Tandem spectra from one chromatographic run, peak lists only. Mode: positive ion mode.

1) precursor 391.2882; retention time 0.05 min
| Product m/z | Intensity |
| :-: | :-: |
| 113.132 | 50.0 |
| 148.970 | 89.1 |
| 167.028 | 18.3 |
| 261.121 | 20.7 |
| 279.077 | 100.0 |
| 305.973 | 6.2 |
| 306.968 | 9.4 |
| 373.001 | 31.5 |
| 374.009 | 29.8 |
| 375.280 | 6.3 |

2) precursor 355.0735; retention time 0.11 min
| Product m/z | Intensity |
| :-: | :-: |
| 199.126 | 25.9 |
| 201.164 | 38.0 |
| 255.176 | 32.1 |
| 267.038 | 100.0 |
| 299.189 | 27.4 |
| 314.021 | 26.8 |
| 319.186 | 42.5 |
| 336.995 | 98.3 |
| 337.977 | 45.0 |
| 346.734 | 31.1 |

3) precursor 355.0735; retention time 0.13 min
| Product m/z | Intensity |
| :-: | :-: |
| 255.149 | 21.9 |
| 266.938 | 100.0 |
| 284.818 | 18.0 |
| 292.339 | 24.1 |
| 295.110 | 21.3 |
| 299.097 | 43.8 |
| 310.835 | 22.3 |
| 323.298 | 17.4 |
| 336.926 | 88.4 |
| 337.856 | 29.7 |

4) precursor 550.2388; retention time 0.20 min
| Product m/z | Intensity |
| :-: | :-: |
| 163.953 | 14.7 |
| 369.186 | 67.1 |
| 433.200 | 20.3 |
| 449.887 | 8.4 |
| 494.240 | 60.9 |
| 504.313 | 10.0 |
| 506.184 | 10.6 |
| 532.117 | 100.0 |
| 533.109 | 23.0 |
| 541.230 | 11.4 |

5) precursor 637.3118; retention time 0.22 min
| Product m/z | Intensity |
| :-: | :-: |
| 337.026 | 4.7 |
| 393.089 | 13.7 |
| 525.184 | 34.0 |
| 581.247 | 100.0 |
| 637.309 | 15.8 |

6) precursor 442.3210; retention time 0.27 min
| Product m/z | Intensity |
| :-: | :-: |
| 102.006 | 14.4 |
| 115.067 | 12.2 |
| 267.125 | 100.0 |
| 285.137 | 29.0 |
| 323.190 | 18.9 |
| 369.220 | 90.6 |
| 378.176 | 13.3 |
| 386.246 | 99.8 |
| 425.282 | 99.8 |

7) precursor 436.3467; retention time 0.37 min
| Product m/z | Intensity |
| :-: | :-: |
| 229.012 | 22.5 |
| 230.240 | 17.1 |
| 323.002 | 17.8 |
| 324.892 | 22.2 |
| 349.187 | 10.6 |
| 373.234 | 21.0 |
| 380.210 | 15.3 |
| 391.344 | 100.0 |
| 393.286 | 9.6 |
| 418.396 | 31.0 |

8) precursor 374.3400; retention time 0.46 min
| Product m/z | Intensity |
| :-: | :-: |
| 211.209 | 14.9 |
| 301.818 | 13.8 |
| 310.848 | 23.7 |
| 329.103 | 90.5 |
| 332.323 | 12.5 |
| 346.165 | 16.7 |
| 355.951 | 36.5 |
| 357.289 | 100.0 |
| 358.154 | 21.8 |
| 365.907 | 14.5 |

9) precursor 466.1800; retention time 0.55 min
| Product m/z | Intensity |
| :-: | :-: |
| 259.143 | 5.7 |
| 382.107 | 4.9 |
| 394.371 | 13.5 |
| 406.145 | 5.3 |
| 408.847 | 6.9 |
| 434.140 | 81.8 |
| 448.057 | 23.0 |
| 449.156 | 100.0 |
| 449.925 | 7.0 |
| 458.353 | 7.6 |

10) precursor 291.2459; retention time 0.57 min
| Product m/z | Intensity |
| :-: | :-: |
| 150.999 | 27.3 |
| 221.153 | 48.9 |
| 247.124 | 13.6 |
| 255.203 | 18.2 |
| 259.174 | 28.5 |
| 263.249 | 33.3 |
| 273.206 | 100.0 |
| 274.207 | 80.4 |
| 275.323 | 18.0 |
| 282.688 | 22.1 |

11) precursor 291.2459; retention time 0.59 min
| Product m/z | Intensity |
| :-: | :-: |
| 151.089 | 20.0 |
| 221.089 | 17.2 |
| 235.205 | 17.2 |
| 246.141 | 15.4 |
| 248.842 | 14.2 |
| 255.209 | 11.5 |
| 263.221 | 36.4 |
| 273.209 | 100.0 |
| 274.234 | 37.7 |
| 275.249 | 70.8 |

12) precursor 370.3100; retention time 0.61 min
| Product m/z | Intensity |
| :-: | :-: |
| 283.181 | 21.1 |
| 294.314 | 22.8 |
| 307.245 | 31.3 |
| 310.152 | 29.8 |
| 325.071 | 34.6 |
| 326.948 | 31.1 |
| 334.082 | 54.2 |
| 352.179 | 100.0 |
| 353.086 | 38.0 |
| 355.057 | 38.6 |

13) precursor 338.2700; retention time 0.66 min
| Product m/z | Intensity |
| :-: | :-: |
| 215.025 | 10.8 |
| 224.153 | 10.9 |
| 238.774 | 14.5 |
| 268.985 | 12.5 |
| 293.286 | 15.8 |
| 302.934 | 44.2 |
| 306.130 | 12.0 |
| 311.040 | 12.2 |
| 321.225 | 100.0 |
| 329.123 | 17.6 |

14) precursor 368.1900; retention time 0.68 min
| Product m/z | Intensity |
| :-: | :-: |
| 95.023 | 4.5 |
| 142.050 | 5.8 |
| 198.114 | 100.0 |
| 290.178 | 23.0 |
| 290.792 | 4.0 |
| 299.010 | 4.0 |
| 332.219 | 5.1 |
| 350.199 | 44.7 |

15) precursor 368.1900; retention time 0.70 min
| Product m/z | Intensity |
| :-: | :-: |
| 198.191 | 49.9 |
| 252.278 | 5.9 |
| 290.251 | 20.5 |
| 309.142 | 7.1 |
| 310.143 | 6.7 |
| 323.278 | 14.6 |
| 327.173 | 8.2 |
| 332.262 | 8.3 |
| 350.169 | 100.0 |
| 351.219 | 37.9 |

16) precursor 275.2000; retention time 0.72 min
| Product m/z | Intensity |
| :-: | :-: |
| 175.094 | 7.3 |
| 191.221 | 4.1 |
| 215.212 | 4.3 |
| 229.103 | 9.5 |
| 239.279 | 11.5 |
| 247.195 | 23.7 |
| 257.115 | 100.0 |
| 258.189 | 4.9 |

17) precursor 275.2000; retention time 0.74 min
| Product m/z | Intensity |
| :-: | :-: |
| 173.135 | 6.5 |
| 177.198 | 6.8 |
| 179.117 | 6.4 |
| 187.142 | 8.7 |
| 205.061 | 7.3 |
| 233.145 | 8.8 |
| 239.240 | 10.5 |
| 247.302 | 15.8 |
| 257.217 | 100.0 |
| 258.194 | 16.4 |

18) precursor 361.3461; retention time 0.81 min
| Product m/z | Intensity |
| :-: | :-: |
| 298.287 | 12.6 |
| 301.368 | 6.0 |
| 315.317 | 10.9 |
| 316.285 | 100.0 |
| 317.167 | 6.3 |
| 325.142 | 10.5 |
| 333.263 | 8.8 |
| 343.112 | 64.1 |
| 344.111 | 5.7 |
| 345.037 | 6.7 |

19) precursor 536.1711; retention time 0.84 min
| Product m/z | Intensity |
| :-: | :-: |
| 149.046 | 44.6 |
| 167.057 | 15.1 |
| 221.086 | 7.8 |
| 223.064 | 9.1 |
| 239.095 | 6.4 |
| 281.053 | 41.5 |
| 299.064 | 100.0 |
| 344.979 | 17.4 |
| 359.031 | 13.2 |
| 415.040 | 45.0 |

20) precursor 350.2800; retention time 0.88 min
| Product m/z | Intensity |
| :-: | :-: |
| 264.895 | 33.4 |
| 290.285 | 87.4 |
| 292.277 | 76.3 |
| 304.256 | 21.2 |
| 305.164 | 37.3 |
| 318.317 | 73.8 |
| 320.366 | 43.8 |
| 328.238 | 26.7 |
| 332.244 | 100.0 |
| 333.255 | 52.2 |

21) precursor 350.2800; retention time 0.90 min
| Product m/z | Intensity |
| :-: | :-: |
| 196.011 | 10.4 |
| 206.063 | 15.8 |
| 234.202 | 21.8 |
| 290.144 | 29.5 |
| 292.163 | 93.0 |
| 293.119 | 18.8 |
| 318.246 | 12.4 |
| 332.212 | 100.0 |
| 333.221 | 33.3 |
| 340.779 | 15.1 |

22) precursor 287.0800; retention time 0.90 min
| Product m/z | Intensity |
| :-: | :-: |
| 98.985 | 6.1 |
| 125.001 | 8.6 |
| 160.978 | 10.1 |
| 162.974 | 4.8 |
| 177.069 | 100.0 |
| 222.971 | 7.1 |
| 224.967 | 15.5 |

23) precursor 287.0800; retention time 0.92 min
| Product m/z | Intensity |
| :-: | :-: |
| 125.105 | 6.6 |
| 151.106 | 6.7 |
| 177.107 | 71.4 |
| 189.005 | 6.0 |
| 225.003 | 20.5 |
| 229.076 | 11.3 |
| 259.103 | 27.3 |
| 269.209 | 100.0 |
| 270.288 | 7.9 |
| 278.239 | 12.0 |

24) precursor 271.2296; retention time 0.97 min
| Product m/z | Intensity |
| :-: | :-: |
| 98.977 | 100.0 |
| 117.954 | 47.5 |
| 128.955 | 76.3 |
| 181.061 | 37.6 |
| 181.215 | 50.4 |
| 216.894 | 44.9 |
| 230.143 | 65.3 |
| 246.786 | 45.3 |
| 253.160 | 56.4 |

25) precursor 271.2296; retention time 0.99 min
| Product m/z | Intensity |
| :-: | :-: |
| 169.210 | 12.2 |
| 183.194 | 15.8 |
| 197.191 | 10.7 |
| 213.086 | 11.1 |
| 214.985 | 21.7 |
| 235.208 | 27.4 |
| 239.216 | 21.7 |
| 253.171 | 100.0 |
| 254.167 | 25.6 |
| 262.202 | 8.4 |

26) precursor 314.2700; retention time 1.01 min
| Product m/z | Intensity |
| :-: | :-: |
| 172.122 | 4.1 |
| 261.213 | 13.2 |
| 278.277 | 23.9 |
| 279.273 | 15.9 |
| 296.243 | 100.0 |
| 297.209 | 25.7 |

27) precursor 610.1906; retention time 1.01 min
| Product m/z | Intensity |
| :-: | :-: |
| 149.046 | 16.9 |
| 221.086 | 20.5 |
| 239.097 | 13.8 |
| 281.053 | 12.9 |
| 285.012 | 24.9 |
| 299.064 | 21.0 |
| 355.072 | 100.0 |
| 400.988 | 9.2 |
| 415.040 | 14.0 |
| 418.999 | 7.9 |

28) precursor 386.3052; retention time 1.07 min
| Product m/z | Intensity |
| :-: | :-: |
| 259.160 | 15.2 |
| 276.171 | 100.0 |
| 293.182 | 33.3 |
| 323.164 | 49.8 |
| 339.293 | 14.1 |
| 341.242 | 72.9 |
| 343.029 | 23.9 |
| 351.284 | 15.1 |
| 368.295 | 15.7 |
| 369.175 | 29.0 |

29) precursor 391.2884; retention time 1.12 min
| Product m/z | Intensity |
| :-: | :-: |
| 71.043 | 16.2 |
| 113.154 | 43.0 |
| 148.931 | 84.3 |
| 167.068 | 27.5 |
| 261.091 | 17.8 |
| 279.182 | 100.0 |
| 305.946 | 5.9 |
| 373.128 | 27.4 |
| 373.836 | 5.8 |
| 382.231 | 6.4 |

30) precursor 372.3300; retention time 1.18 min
| Product m/z | Intensity |
| :-: | :-: |
| 259.206 | 30.3 |
| 290.972 | 21.4 |
| 309.223 | 57.3 |
| 327.239 | 96.3 |
| 334.248 | 59.0 |
| 336.270 | 47.0 |
| 337.213 | 28.9 |
| 354.194 | 46.6 |
| 355.026 | 99.7 |
| 356.106 | 100.0 |

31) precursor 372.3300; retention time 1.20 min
| Product m/z | Intensity |
| :-: | :-: |
| 259.211 | 22.8 |
| 309.247 | 28.8 |
| 316.114 | 22.3 |
| 317.162 | 25.6 |
| 327.168 | 71.1 |
| 334.310 | 65.1 |
| 336.199 | 23.1 |
| 354.264 | 100.0 |
| 355.225 | 53.8 |
| 356.183 | 66.8 |

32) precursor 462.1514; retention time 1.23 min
| Product m/z | Intensity |
| :-: | :-: |
| 371.898 | 22.3 |
| 377.191 | 9.9 |
| 399.258 | 6.9 |
| 406.127 | 7.7 |
| 417.892 | 18.4 |
| 419.191 | 11.6 |
| 427.184 | 6.9 |
| 433.158 | 52.0 |
| 444.033 | 54.3 |
| 445.170 | 100.0 |

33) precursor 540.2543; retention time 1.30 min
| Product m/z | Intensity |
| :-: | :-: |
| 331.133 | 14.4 |
| 369.185 | 22.1 |
| 377.094 | 12.6 |
| 387.196 | 40.2 |
| 409.120 | 30.7 |
| 433.157 | 52.5 |
| 439.131 | 9.2 |
| 465.184 | 87.2 |
| 495.194 | 100.0 |

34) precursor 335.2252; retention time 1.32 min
| Product m/z | Intensity |
| :-: | :-: |
| 149.024 | 10.4 |
| 275.121 | 5.5 |
| 303.115 | 19.5 |
| 317.262 | 100.0 |

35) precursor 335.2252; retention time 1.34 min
| Product m/z | Intensity |
| :-: | :-: |
| 148.929 | 6.7 |
| 205.061 | 6.5 |
| 223.166 | 10.0 |
| 284.191 | 5.4 |
| 291.936 | 4.1 |
| 303.189 | 10.6 |
| 317.240 | 100.0 |
| 318.209 | 14.6 |

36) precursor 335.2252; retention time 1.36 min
| Product m/z | Intensity |
| :-: | :-: |
| 195.224 | 4.7 |
| 204.108 | 9.1 |
| 205.075 | 6.9 |
| 235.251 | 4.7 |
| 303.176 | 6.7 |
| 317.261 | 100.0 |
| 318.214 | 21.0 |

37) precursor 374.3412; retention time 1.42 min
| Product m/z | Intensity |
| :-: | :-: |
| 283.135 | 4.8 |
| 301.238 | 4.8 |
| 311.284 | 27.4 |
| 318.189 | 7.6 |
| 329.210 | 100.0 |
| 330.063 | 6.7 |
| 342.277 | 9.6 |
| 356.222 | 10.5 |
| 357.093 | 6.6 |
| 358.178 | 18.8 |

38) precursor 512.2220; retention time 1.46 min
| Product m/z | Intensity |
| :-: | :-: |
| 449.359 | 12.7 |
| 467.484 | 33.7 |
| 468.329 | 12.8 |
| 476.240 | 18.3 |
| 483.906 | 17.1 |
| 494.065 | 93.4 |
| 495.226 | 100.0 |
| 495.987 | 15.3 |
| 503.219 | 21.5 |
| 504.158 | 41.2 |

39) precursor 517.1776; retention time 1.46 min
| Product m/z | Intensity |
| :-: | :-: |
| 409.178 | 12.5 |
| 455.139 | 14.4 |
| 487.165 | 4.4 |
| 517.177 | 100.0 |

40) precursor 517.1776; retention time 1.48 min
| Product m/z | Intensity |
| :-: | :-: |
| 409.232 | 55.1 |
| 410.145 | 9.8 |
| 455.217 | 68.9 |
| 456.194 | 17.7 |
| 473.027 | 10.8 |
| 487.284 | 100.0 |
| 488.276 | 27.2 |
| 498.588 | 13.9 |
| 499.317 | 25.8 |
| 507.904 | 12.8 |

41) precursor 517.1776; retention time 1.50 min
| Product m/z | Intensity |
| :-: | :-: |
| 409.319 | 45.7 |
| 410.243 | 12.5 |
| 422.224 | 7.3 |
| 455.163 | 100.0 |
| 456.259 | 23.9 |
| 459.730 | 6.1 |
| 487.163 | 97.4 |
| 488.241 | 16.7 |
| 499.371 | 9.7 |
| 509.377 | 6.5 |

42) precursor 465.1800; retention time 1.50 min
| Product m/z | Intensity |
| :-: | :-: |
| 195.043 | 8.9 |
| 213.054 | 27.9 |
| 259.015 | 25.0 |
| 331.133 | 89.2 |
| 369.184 | 16.6 |
| 377.094 | 34.9 |
| 387.196 | 64.6 |
| 409.120 | 13.7 |
| 433.157 | 100.0 |
| 465.184 | 20.1 |

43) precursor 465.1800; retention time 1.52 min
| Product m/z | Intensity |
| :-: | :-: |
| 212.999 | 4.7 |
| 258.988 | 19.2 |
| 387.180 | 54.6 |
| 409.088 | 24.8 |
| 433.126 | 100.0 |
| 436.074 | 4.2 |

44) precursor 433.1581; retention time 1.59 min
| Product m/z | Intensity |
| :-: | :-: |
| 146.954 | 4.8 |
| 208.976 | 4.1 |
| 320.910 | 78.0 |
| 321.943 | 6.3 |
| 322.938 | 23.8 |
| 347.107 | 7.2 |
| 377.073 | 100.0 |
| 415.125 | 9.6 |
| 416.219 | 5.4 |

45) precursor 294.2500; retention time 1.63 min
| Product m/z | Intensity |
| :-: | :-: |
| 241.197 | 4.1 |
| 249.223 | 21.8 |
| 259.208 | 9.9 |
| 277.219 | 100.0 |

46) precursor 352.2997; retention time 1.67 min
| Product m/z | Intensity |
| :-: | :-: |
| 223.050 | 19.3 |
| 279.158 | 44.0 |
| 294.212 | 75.2 |
| 296.140 | 25.2 |
| 307.296 | 50.3 |
| 308.967 | 25.7 |
| 322.383 | 30.5 |
| 323.942 | 23.6 |
| 334.192 | 100.0 |
| 335.201 | 64.6 |

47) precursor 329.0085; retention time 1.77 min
| Product m/z | Intensity |
| :-: | :-: |
| 174.943 | 10.2 |
| 176.975 | 4.8 |
| 250.997 | 47.1 |
| 252.966 | 100.0 |
| 311.169 | 8.3 |

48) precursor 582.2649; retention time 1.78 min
| Product m/z | Intensity |
| :-: | :-: |
| 313.123 | 8.5 |
| 331.132 | 69.5 |
| 369.185 | 44.9 |
| 377.094 | 37.5 |
| 387.196 | 73.1 |
| 409.120 | 41.2 |
| 433.157 | 100.0 |
| 439.132 | 7.1 |
| 465.183 | 54.6 |
| 495.193 | 31.8 |

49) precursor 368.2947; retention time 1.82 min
| Product m/z | Intensity |
| :-: | :-: |
| 181.071 | 19.9 |
| 198.139 | 26.7 |
| 290.243 | 19.2 |
| 310.135 | 13.6 |
| 323.950 | 10.2 |
| 327.109 | 27.9 |
| 338.256 | 33.7 |
| 339.391 | 8.1 |
| 350.241 | 100.0 |
| 351.233 | 52.6 |

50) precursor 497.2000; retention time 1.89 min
| Product m/z | Intensity |
| :-: | :-: |
| 332.136 | 17.8 |
| 333.139 | 36.9 |
| 371.191 | 37.4 |
| 379.099 | 28.8 |
| 389.201 | 64.1 |
| 411.126 | 34.8 |
| 434.159 | 15.4 |
| 435.163 | 100.0 |
| 467.190 | 65.1 |
| 497.200 | 35.5 |

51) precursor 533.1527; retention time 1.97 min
| Product m/z | Intensity |
| :-: | :-: |
| 425.200 | 46.5 |
| 431.102 | 42.8 |
| 487.350 | 100.0 |
| 488.340 | 89.9 |
| 503.226 | 40.8 |
| 514.608 | 48.0 |
| 515.347 | 58.8 |
| 516.146 | 45.2 |
| 521.801 | 42.0 |
| 524.728 | 83.3 |

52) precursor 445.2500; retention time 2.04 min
| Product m/z | Intensity |
| :-: | :-: |
| 399.365 | 7.8 |
| 403.456 | 5.0 |
| 409.239 | 8.4 |
| 427.147 | 19.4 |
| 427.946 | 10.4 |
| 429.076 | 100.0 |
| 436.970 | 7.0 |

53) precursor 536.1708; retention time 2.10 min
| Product m/z | Intensity |
| :-: | :-: |
| 149.046 | 48.6 |
| 167.057 | 20.3 |
| 223.066 | 10.5 |
| 239.096 | 8.7 |
| 281.053 | 52.6 |
| 299.064 | 100.0 |
| 341.020 | 7.1 |
| 344.979 | 20.8 |
| 359.031 | 16.8 |
| 415.040 | 54.0 |

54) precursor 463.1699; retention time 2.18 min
| Product m/z | Intensity |
| :-: | :-: |
| 275.010 | 14.1 |
| 351.042 | 5.6 |
| 407.105 | 48.8 |
| 463.168 | 100.0 |

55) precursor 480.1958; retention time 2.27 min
| Product m/z | Intensity |
| :-: | :-: |
| 369.221 | 4.1 |
| 395.147 | 4.4 |
| 407.290 | 7.3 |
| 424.158 | 27.8 |
| 425.137 | 6.8 |
| 433.174 | 4.4 |
| 451.126 | 61.9 |
| 463.041 | 100.0 |
| 464.157 | 6.7 |

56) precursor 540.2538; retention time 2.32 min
| Product m/z | Intensity |
| :-: | :-: |
| 331.133 | 15.1 |
| 369.186 | 20.8 |
| 377.095 | 10.2 |
| 387.196 | 36.3 |
| 409.121 | 32.8 |
| 433.157 | 52.6 |
| 439.132 | 10.6 |
| 465.184 | 77.0 |
| 495.194 | 100.0 |

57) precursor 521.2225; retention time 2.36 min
| Product m/z | Intensity |
| :-: | :-: |
| 436.074 | 4.9 |
| 458.705 | 5.9 |
| 463.297 | 13.1 |
| 495.437 | 5.2 |
| 502.953 | 15.3 |
| 504.284 | 100.0 |
| 512.822 | 4.6 |

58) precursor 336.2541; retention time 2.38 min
| Product m/z | Intensity |
| :-: | :-: |
| 205.093 | 26.8 |
| 209.115 | 19.2 |
| 224.122 | 21.2 |
| 239.080 | 24.7 |
| 273.092 | 22.0 |
| 291.271 | 40.1 |
| 294.048 | 19.4 |
| 318.174 | 100.0 |
| 319.102 | 49.9 |
| 326.714 | 38.6 |

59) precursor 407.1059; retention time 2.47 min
| Product m/z | Intensity |
| :-: | :-: |
| 177.087 | 7.5 |
| 321.090 | 6.8 |
| 351.036 | 100.0 |
| 377.110 | 13.2 |
| 389.113 | 4.7 |

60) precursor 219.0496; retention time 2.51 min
| Product m/z | Intensity |
| :-: | :-: |
| 121.025 | 8.6 |
| 133.154 | 10.7 |
| 141.023 | 100.0 |
| 145.153 | 13.3 |
| 159.074 | 16.9 |
| 163.100 | 13.5 |
| 183.166 | 5.8 |
| 201.192 | 21.7 |
| 203.118 | 13.6 |

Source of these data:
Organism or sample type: Mus musculus
Mass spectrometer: LTQ Orbitrap Velos
Preparation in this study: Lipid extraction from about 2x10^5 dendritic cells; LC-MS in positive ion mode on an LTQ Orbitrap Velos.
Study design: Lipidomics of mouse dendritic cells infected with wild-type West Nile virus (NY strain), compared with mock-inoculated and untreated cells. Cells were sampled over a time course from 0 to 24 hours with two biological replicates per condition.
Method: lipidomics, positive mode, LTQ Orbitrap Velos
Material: dendritic cells
Treatment: mock inoculum
Time: 12 h
Title: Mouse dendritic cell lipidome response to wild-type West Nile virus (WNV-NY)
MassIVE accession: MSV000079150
